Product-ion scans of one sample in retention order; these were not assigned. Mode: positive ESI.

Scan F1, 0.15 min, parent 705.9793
582.014(6%)
602.022(16%)
644.011(100%)
645.012(15%)
705.980(26%)

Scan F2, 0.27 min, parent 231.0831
70.066(24%)
96.081(8%)
98.059(5%)
98.975(10%)
110.976(5%)
114.055(12%)
114.090(6%)
124.076(6%)
142.086(100%)
143.018(10%)
143.088(7%)
155.019(8%)
161.030(4%)
170.078(5%)
229.154(69%)

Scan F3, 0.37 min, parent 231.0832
70.066(21%)
84.959(5%)
96.081(4%)
98.975(22%)
99.976(5%)
110.975(17%)
114.055(11%)
116.988(5%)
124.077(5%)
126.969(5%)
128.985(7%)
142.086(100%)
143.087(15%)
152.984(5%)
229.154(78%)
231.082(14%)

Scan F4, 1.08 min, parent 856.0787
235.057(100%)
236.060(11%)
239.087(6%)
644.015(25%)

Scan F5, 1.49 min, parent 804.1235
181.084(52%)
183.099(100%)
184.101(12%)
644.005(14%)

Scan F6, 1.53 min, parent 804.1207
181.083(66%)
183.099(100%)
184.101(9%)
644.009(16%)

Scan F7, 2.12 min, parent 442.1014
110.974(32%)
123.043(16%)
139.039(100%)
147.042(15%)
165.053(14%)
170.995(10%)
179.001(13%)
191.004(12%)
207.066(17%)
227.024(11%)
245.029(11%)
249.003(13%)
267.019(14%)
273.073(12%)
291.087(20%)
323.047(10%)
329.033(17%)
330.035(9%)
347.040(14%)
365.053(14%)

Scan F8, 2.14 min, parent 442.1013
110.975(12%)
123.043(38%)
128.984(13%)
139.039(100%)
140.041(8%)
147.044(11%)
160.991(9%)
165.057(11%)
170.994(17%)
173.021(9%)
179.073(9%)
189.008(12%)
191.000(9%)
194.995(8%)
209.010(15%)
227.021(10%)
237.006(8%)
249.008(18%)
267.022(8%)
273.068(10%)
285.031(9%)
291.085(10%)
293.063(12%)
329.031(15%)
347.044(23%)
365.059(8%)

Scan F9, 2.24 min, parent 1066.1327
223.089(10%)
445.111(100%)
446.113(28%)
622.038(5%)
644.008(90%)
645.015(10%)

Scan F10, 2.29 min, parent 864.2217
291.085(12%)
445.109(100%)
446.112(14%)

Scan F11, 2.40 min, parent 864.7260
291.086(18%)
445.110(100%)
446.115(16%)
479.087(4%)

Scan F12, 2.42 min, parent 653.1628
110.977(5%)
123.043(35%)
124.044(6%)
139.038(86%)
140.042(12%)
147.040(7%)
151.037(5%)
165.052(18%)
166.058(5%)
170.994(13%)
189.005(8%)
207.062(7%)
227.025(5%)
249.001(6%)
251.028(5%)
255.018(8%)
263.027(6%)
267.016(8%)
273.083(11%)
291.087(100%)
292.090(29%)
309.027(16%)
310.057(5%)
323.041(5%)
327.040(6%)
329.036(10%)
347.042(11%)
348.045(9%)
365.050(21%)
389.053(9%)
445.110(6%)
461.075(38%)
462.076(12%)
479.086(52%)
480.090(15%)
481.088(5%)

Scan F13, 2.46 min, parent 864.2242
139.039(4%)
291.086(21%)
445.110(100%)
446.113(15%)

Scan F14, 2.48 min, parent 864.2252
291.085(17%)
445.110(100%)
446.114(12%)

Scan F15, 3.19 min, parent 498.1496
133.051(4%)
153.054(19%)
154.061(8%)
158.996(4%)
167.069(4%)
170.057(8%)
185.081(100%)
186.083(9%)
194.057(5%)
197.080(6%)
201.007(4%)
209.081(10%)
219.019(5%)
227.091(5%)
259.064(8%)
268.070(7%)
313.059(4%)
317.083(13%)
403.092(7%)
471.114(7%)

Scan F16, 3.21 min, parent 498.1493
115.039(4%)
153.054(23%)
154.061(8%)
158.998(4%)
170.057(6%)
185.080(100%)
186.083(10%)
194.055(8%)
197.079(4%)
201.008(5%)
206.054(5%)
209.080(10%)
219.017(4%)
223.054(4%)
227.093(5%)
259.066(6%)
268.069(6%)
281.101(5%)
283.152(6%)
317.083(13%)
369.114(6%)
385.081(5%)
403.092(5%)
471.109(10%)

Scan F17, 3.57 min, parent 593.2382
109.066(5%)
205.047(12%)
221.076(7%)
223.132(6%)
233.075(5%)
234.085(4%)
281.135(6%)
283.152(11%)
285.132(14%)
297.169(11%)
307.113(13%)
307.150(14%)
309.132(16%)
311.144(5%)
321.129(8%)
323.146(10%)
337.113(4%)
339.149(5%)
339.180(7%)
349.114(13%)
349.171(4%)
351.148(4%)
351.177(7%)
353.195(25%)
403.132(4%)
425.085(4%)
431.165(19%)
447.180(15%)
591.209(14%)
593.236(100%)

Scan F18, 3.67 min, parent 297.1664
98.977(3%)
99.042(3%)
102.092(5%)
107.087(4%)
109.064(3%)
123.082(4%)
131.048(3%)
133.101(4%)
135.081(6%)
138.050(3%)
141.066(3%)
149.059(8%)
149.097(3%)
152.046(3%)
159.064(6%)
160.993(4%)
163.039(3%)
167.067(3%)
173.095(3%)
187.067(4%)
197.020(3%)
199.064(4%)
209.016(3%)
211.075(5%)
216.122(3%)
223.028(3%)
232.064(3%)
235.083(3%)
237.108(5%)
239.089(3%)
244.022(3%)
279.158(8%)
280.167(3%)
295.114(7%)
295.150(10%)
297.167(100%)

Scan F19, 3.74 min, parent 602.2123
219.102(4%)
249.112(100%)
250.115(16%)
251.123(4%)
397.125(6%)
459.133(4%)
495.155(7%)
590.197(6%)

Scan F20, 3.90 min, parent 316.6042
98.975(87%)
107.049(18%)
110.976(32%)
116.987(23%)
128.985(22%)
129.069(14%)
131.084(10%)
137.060(11%)
144.056(10%)
149.059(31%)
151.040(40%)
152.044(20%)
158.997(12%)
159.080(31%)
167.070(100%)
170.996(15%)
173.061(9%)
175.074(15%)
177.055(15%)
181.051(15%)
187.076(30%)
189.005(10%)
189.089(23%)
193.087(12%)
196.003(20%)
204.079(20%)
205.086(12%)
209.047(12%)
211.027(11%)
214.016(21%)
219.100(21%)
232.023(11%)
243.015(10%)
249.112(65%)
250.116(13%)
271.048(11%)

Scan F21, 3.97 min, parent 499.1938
107.048(4%)
123.080(3%)
140.046(2%)
155.070(2%)
181.049(49%)
182.052(5%)
185.080(2%)
189.043(2%)
191.032(3%)
199.076(2%)
209.154(2%)
219.095(2%)
253.140(5%)
267.157(22%)
268.157(7%)
269.161(3%)
271.095(3%)
307.142(2%)
325.091(5%)
337.144(2%)
339.073(3%)
343.104(2%)
479.240(2%)
480.219(3%)
481.244(2%)
496.262(5%)
497.161(3%)
497.268(15%)
499.193(100%)

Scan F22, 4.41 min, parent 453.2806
167.070(2%)
232.070(5%)
251.128(2%)
267.155(2%)
433.218(3%)
433.258(2%)
435.238(4%)
435.273(7%)
451.231(41%)
451.265(41%)
453.282(100%)

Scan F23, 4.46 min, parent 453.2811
337.162(2%)
433.250(6%)
435.270(6%)
450.252(3%)
451.232(41%)
451.265(53%)
453.283(100%)

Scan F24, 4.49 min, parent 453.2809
433.223(3%)
433.252(4%)
435.267(5%)
436.274(3%)
450.251(3%)
451.232(37%)
451.267(50%)
453.283(100%)

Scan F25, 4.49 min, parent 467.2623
109.064(3%)
123.044(3%)
140.068(9%)
147.118(3%)
149.096(3%)
175.079(3%)
191.072(3%)
209.115(3%)
251.124(5%)
265.138(4%)
267.122(3%)
293.133(3%)
307.153(6%)
309.125(3%)
309.164(3%)
323.146(3%)
335.184(5%)
347.181(4%)
349.167(4%)
351.181(5%)
365.207(4%)
367.213(3%)
409.221(6%)
447.231(4%)
449.254(9%)
450.248(3%)
451.269(7%)
464.234(6%)
464.272(5%)
465.245(69%)
465.279(41%)
467.261(100%)

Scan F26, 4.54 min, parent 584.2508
106.028(5%)
107.048(8%)
109.064(4%)
124.040(12%)
133.064(4%)
137.061(8%)
140.067(6%)
147.082(4%)
151.039(6%)
153.053(10%)
163.074(6%)
181.049(15%)
184.073(58%)
195.063(4%)
209.080(5%)
250.073(6%)
268.082(26%)
269.088(6%)
286.090(8%)
323.150(7%)
323.187(4%)
337.189(5%)
563.279(5%)
581.217(4%)
581.367(100%)
582.297(7%)
582.369(32%)

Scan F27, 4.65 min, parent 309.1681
81.071(4%)
95.086(5%)
97.065(5%)
105.072(6%)
107.050(58%)
107.089(4%)
119.087(6%)
121.065(4%)
131.049(100%)
132.053(7%)
133.065(26%)
133.103(4%)
138.126(9%)
145.065(7%)
147.082(17%)
149.097(7%)
157.063(9%)
159.079(16%)
172.089(7%)
173.096(28%)
174.098(4%)
187.114(15%)
213.128(5%)
263.080(7%)
292.227(30%)
293.230(5%)
307.153(5%)
307.183(6%)
309.168(50%)

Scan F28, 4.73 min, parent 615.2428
121.029(1%)
139.038(1%)
153.055(1%)
161.060(2%)
167.070(4%)
168.073(2%)
173.060(1%)
181.048(2%)
183.102(1%)
195.062(1%)
207.065(1%)
207.102(1%)
209.082(2%)
255.093(1%)
275.078(1%)
289.139(1%)
316.120(1%)
323.186(2%)
327.168(1%)
335.096(4%)
337.199(1%)
387.141(1%)
396.209(1%)
397.221(2%)
411.247(1%)
437.244(1%)
492.246(3%)
496.257(1%)
554.307(1%)
555.305(1%)
612.274(1%)
612.344(5%)
613.227(2%)
613.266(2%)
613.358(10%)
615.242(100%)

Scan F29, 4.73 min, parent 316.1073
79.057(9%)
84.963(5%)
93.072(6%)
98.976(16%)
105.070(10%)
107.050(100%)
108.055(10%)
109.063(5%)
116.986(5%)
121.028(12%)
124.990(5%)
125.059(6%)
127.114(7%)
133.065(65%)
134.068(9%)
137.059(5%)
137.096(5%)
149.059(19%)
149.093(5%)
169.061(5%)
177.006(10%)
182.997(6%)
183.034(6%)
184.074(8%)
191.000(7%)
197.058(8%)
198.093(6%)
201.006(5%)
207.088(9%)
211.073(11%)
212.078(7%)
219.019(15%)
225.093(6%)
235.088(5%)
239.109(6%)
249.032(6%)

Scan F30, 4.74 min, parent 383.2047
93.073(6%)
95.048(5%)
99.045(7%)
107.049(11%)
119.086(6%)
121.101(4%)
123.041(28%)
125.096(14%)
127.111(4%)
135.079(9%)
137.060(4%)
151.076(5%)
153.092(5%)
159.120(5%)
161.058(6%)
163.111(5%)
165.053(4%)
165.090(5%)
167.067(16%)
181.080(5%)
189.126(7%)
195.103(5%)
205.081(9%)
207.099(7%)
209.047(5%)
209.115(4%)
225.116(4%)
265.146(6%)
323.149(5%)
337.201(6%)
342.115(5%)
347.225(4%)
363.176(8%)
363.209(7%)
365.199(8%)
381.223(100%)

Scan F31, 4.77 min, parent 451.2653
125.096(1%)
128.071(5%)
163.075(2%)
195.100(2%)
249.144(2%)
251.124(3%)
293.137(2%)
295.151(2%)
309.134(3%)
309.171(2%)
333.168(2%)
335.145(5%)
335.181(4%)
349.203(2%)
391.209(2%)
393.190(3%)
393.229(2%)
419.236(2%)
430.333(21%)
431.212(2%)
431.239(2%)
431.336(8%)
432.338(1%)
433.218(3%)
433.258(11%)
434.255(2%)
435.273(9%)
436.280(3%)
448.207(1%)
448.241(3%)
449.220(18%)
449.251(34%)
451.267(100%)

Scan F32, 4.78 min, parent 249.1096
91.056(7%)
95.049(5%)
98.976(90%)
107.050(100%)
110.977(5%)
116.984(12%)
123.084(4%)
158.996(16%)
165.027(5%)
165.081(4%)
175.001(4%)

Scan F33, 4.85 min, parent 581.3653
137.060(4%)
167.069(3%)
335.183(3%)
463.270(3%)
465.279(4%)
578.297(4%)
578.339(7%)
579.350(72%)
581.366(100%)

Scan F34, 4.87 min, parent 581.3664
140.068(3%)
153.054(4%)
181.051(4%)
184.074(5%)
335.182(4%)
463.267(4%)
465.281(5%)
523.326(3%)
563.351(3%)
578.341(7%)
579.351(77%)
581.366(100%)

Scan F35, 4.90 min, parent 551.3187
123.084(3%)
163.076(5%)
163.113(5%)
167.069(3%)
207.098(4%)
249.111(4%)
251.128(8%)
267.157(4%)
291.158(3%)
293.137(3%)
307.150(3%)
309.164(8%)
335.146(4%)
335.183(6%)
347.183(4%)
349.167(5%)
349.193(5%)
351.179(4%)
351.216(4%)
353.192(4%)
379.200(3%)
391.208(5%)
393.222(4%)
395.209(4%)
409.229(3%)
435.201(5%)
435.230(5%)
437.255(5%)
491.297(3%)
493.270(5%)
533.303(6%)
535.325(4%)
548.285(6%)
549.188(5%)
549.302(73%)
551.318(100%)

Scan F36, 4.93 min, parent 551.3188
121.065(3%)
140.069(4%)
153.092(4%)
161.095(3%)
167.068(3%)
177.091(5%)
181.050(3%)
207.099(4%)
225.112(3%)
239.129(3%)
251.124(5%)
265.145(6%)
309.169(4%)
333.167(3%)
335.184(11%)
349.194(5%)
351.219(5%)
377.197(8%)
379.207(3%)
391.206(4%)
393.190(5%)
393.226(4%)
395.198(4%)
409.215(3%)
435.190(4%)
435.238(8%)
437.243(4%)
491.261(5%)
493.275(12%)
533.300(4%)
535.321(6%)
548.256(4%)
548.314(6%)
549.173(3%)
549.302(68%)
551.320(100%)

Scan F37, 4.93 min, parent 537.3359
163.113(3%)
267.155(4%)
335.187(3%)
379.206(4%)
419.203(3%)
421.218(4%)
517.280(3%)
519.329(6%)
534.305(7%)
535.289(75%)
537.339(100%)

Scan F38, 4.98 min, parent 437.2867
377.232(5%)
419.277(7%)
435.236(100%)
435.270(54%)
437.287(86%)

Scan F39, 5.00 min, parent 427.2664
95.050(3%)
123.081(5%)
125.061(4%)
125.095(4%)
137.061(3%)
137.095(4%)
139.075(3%)
149.098(5%)
209.078(8%)
231.054(7%)
287.080(3%)
335.223(3%)
351.216(18%)
352.221(4%)
409.220(3%)
424.233(3%)
425.215(72%)
427.267(100%)

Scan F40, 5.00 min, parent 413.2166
91.056(4%)
95.049(5%)
107.086(11%)
109.065(5%)
119.086(7%)
121.100(6%)
123.081(4%)
125.062(5%)
125.097(11%)
127.073(5%)
131.085(6%)
135.079(7%)
137.095(5%)
145.100(4%)
149.096(10%)
151.113(6%)
153.091(10%)
155.107(5%)
161.132(5%)
163.073(5%)
165.092(4%)
167.070(10%)
183.100(4%)
195.101(4%)
203.122(5%)
207.139(4%)
211.094(7%)
245.072(5%)
247.168(4%)
323.226(4%)
410.226(5%)
410.259(10%)
411.203(9%)
411.234(14%)
411.274(11%)
413.215(100%)

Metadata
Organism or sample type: Homo sapiens
MS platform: maXis
Preparation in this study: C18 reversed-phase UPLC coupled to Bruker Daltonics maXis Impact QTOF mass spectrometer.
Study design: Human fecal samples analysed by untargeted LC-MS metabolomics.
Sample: material: feces; method: C18 reversed-phase UPLC, Bruker maXis Impact QTOF
Data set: ONR - Human- QTOF
